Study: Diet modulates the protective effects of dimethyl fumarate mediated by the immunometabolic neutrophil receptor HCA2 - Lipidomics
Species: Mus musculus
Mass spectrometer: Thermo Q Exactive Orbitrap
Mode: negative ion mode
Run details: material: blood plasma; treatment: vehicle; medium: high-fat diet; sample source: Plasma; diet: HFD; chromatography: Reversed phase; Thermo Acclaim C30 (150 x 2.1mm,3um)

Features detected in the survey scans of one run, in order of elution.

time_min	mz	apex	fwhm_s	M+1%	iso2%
0.33	483.798	8.5e4	6	-	-
0.33	469.782	8.2e4	6	-	-
0.33	497.814	3.4e4	6	-	-
1.22	510.880	3.8e5	9	-	-
1.22	1608.876	3.7e5	12	-	-
1.22	1653.899	2.7e5	12	-	-
1.25	1387.744	7.3e5	14	54	67
1.25	1475.795	6.3e5	14	-	-
1.25	1519.819	6.3e5	14	91	62
1.25	1343.717	5.6e5	14	-	-
1.25	1563.847	5.2e5	14	-	-
1.25	1477.795	4.5e5	12	-	-
1.25	1432.771	4.3e5	14	101	-
1.25	500.852	4.2e5	12	-	-
1.25	578.869	4.2e5	8	-	-
1.25	1345.716	3.4e5	14	-	-
1.25	526.855	3.2e5	8	-	-
1.25	359.119	2.7e5	9	-	-
1.25	1739.952	2.5e5	9	-	-
1.25	594.842	2.3e5	12	-	-
1.25	652.802	2.1e5	9	-	-
1.25	1697.930	2.0e5	12	-	-
1.30	460.648	5.8e5	9	-	-
1.30	458.650	5.7e5	9	-	-
1.30	395.096	5.1e5	13	-	-
1.30	357.838	1.8e5	9	-	-
1.38	414.987	5.8e5	11	-	-
1.38	430.961	3.4e5	14	-	-
1.38	428.111	2.7e5	10	-	-
1.42	1529.850	7.6e5	8	103	-
1.42	1486.830	7.4e5	8	-	-
1.42	373.003	7.3e5	11	-	-
1.42	1442.801	5.5e5	11	-	-
1.42	418.999	4.6e5	15	-	-
1.42	398.101	4.5e5	11	-	-
1.42	665.089	3.7e5	20	-	-
1.42	366.985	3.7e5	15	-	-
1.42	512.268	3.5e5	14	-	-
1.42	348.998	2.7e5	27	-	-
1.42	281.139	2.2e5	11	-	-
